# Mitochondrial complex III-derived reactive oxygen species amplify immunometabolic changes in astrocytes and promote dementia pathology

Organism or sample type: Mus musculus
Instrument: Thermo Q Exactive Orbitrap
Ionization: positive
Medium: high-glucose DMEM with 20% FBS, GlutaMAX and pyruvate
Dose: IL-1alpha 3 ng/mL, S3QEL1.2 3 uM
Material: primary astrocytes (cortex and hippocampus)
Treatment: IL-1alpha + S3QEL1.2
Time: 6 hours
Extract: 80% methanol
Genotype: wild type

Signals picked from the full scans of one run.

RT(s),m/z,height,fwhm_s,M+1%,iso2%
599,136.048,7.2e5,9,-,-
599,114.066,7.2e5,14,-,-
600,157.074,1.8e6,5,-,-
600,158.154,7.8e5,257,-,-
601,74.060,3.2e6,6,-,-
601,123.055,8.1e5,118,-,-
601,405.209,5.8e5,14,-,-
602,129.066,6.7e6,8,5,-
602,217.129,8.7e5,11,-,-
603,120.061,8.8e5,8,-,-
603,659.251,6.0e5,9,-,-
603,230.095,5.9e5,12,-,-
605,90.055,4.7e7,4,-,-
605,178.058,1.0e7,15,6,-
605,74.060,4.0e6,7,4,-
606,161.092,9.6e5,15,-,-
606,194.032,5.9e5,16,-,-
607,156.077,5.4e8,15,7,-
607,120.065,1.4e8,14,4,1
607,90.055,6.1e7,8,3,-
607,110.071,1.7e7,13,9,-
607,102.055,1.1e7,13,4,-
607,157.074,5.9e6,12,7,4
607,74.060,4.1e6,6,4,-
607,131.081,1.8e6,16,-,-
607,82.052,8.7e5,15,-,-
608,380.166,2.2e7,12,16,3
608,402.147,1.8e7,13,17,3
608,83.060,3.3e6,22,-,-
608,760.584,7.8e5,25,48,-
608,164.091,7.5e5,13,-,-
608,121.062,7.0e5,12,-,-
608,260.124,6.2e5,11,-,-
609,418.121,1.1e6,13,19,-
609,120.061,9.2e5,15,-,-
610,247.057,8.6e5,12,-,-
610,156.066,6.6e5,16,-,-
612,203.052,3.0e6,18,7,-
612,269.039,8.7e5,11,-,-
612,120.062,6.0e5,8,-,-
612,147.113,5.4e5,21,-,-
613,90.055,5.1e7,9,-,-
613,244.079,8.9e5,15,-,-
613,105.042,8.1e5,21,5,-
614,391.101,3.5e6,18,16,3
614,196.064,1.7e6,11,7,4
614,234.077,1.1e6,23,-,-
614,130.086,8.9e5,14,-,-
614,390.105,8.7e5,18,-,-
614,175.119,6.0e5,23,-,-
614,251.054,5.8e5,9,-,-
615,335.094,1.7e6,13,12,4
615,189.123,1.2e6,12,8,-
615,146.092,7.4e5,13,-,-
615,89.107,6.6e5,26,-,-
618,163.133,3.4e6,101,-,-
619,229.118,5.6e6,15,10,-
619,169.058,4.4e6,5,-,-
619,132.065,1.7e6,6,-,-
619,104.070,1.6e6,6,-,-
619,114.091,1.1e6,192,-,-
619,132.102,9.7e5,49,-,-
619,184.181,8.9e5,6,-,-
619,103.086,7.8e5,7,-,-
619,304.100,6.3e5,8,-,-
619,153.991,5.4e5,6,-,-
619,349.117,5.1e5,8,-,-
620,110.027,3.0e7,9,2,4
620,198.097,3.0e6,4,-,-
620,282.118,2.3e6,15,9,-
620,148.004,1.6e6,28,-,-
620,180.086,1.4e6,6,-,-
620,92.016,1.4e6,9,-,-
620,302.070,1.3e6,5,-,-
620,169.986,1.1e6,5,-,-
620,131.118,1.0e6,6,-,-
620,252.107,7.0e5,14,-,-
620,307.026,5.7e5,4,-,-
621,84.044,2.0e6,6,-,-
621,192.123,9.0e5,6,-,-
622,444.056,2.1e6,23,12,-
623,137.071,2.4e7,8,8,-
623,446.053,2.3e6,23,-,-
623,336.052,1.7e6,25,-,-
623,448.050,1.4e6,25,-,-
623,499.056,1.4e6,21,-,-
623,497.059,1.3e6,20,-,-
623,501.052,1.1e6,22,-,-
623,658.065,5.2e5,22,-,-
623,555.055,5.1e5,21,-,-
625,711.069,9.7e6,23,15,-
625,709.072,4.9e6,23,-,-
625,177.043,1.1e6,26,-,-
625,450.047,6.4e5,22,-,-
625,503.050,5.6e5,20,-,-
625,550.062,5.0e5,13,-,-
626,713.066,1.1e7,23,13,83
626,84.044,1.0e7,5,-,-
626,101.071,7.5e6,5,-,-
626,717.060,5.0e6,25,7,45
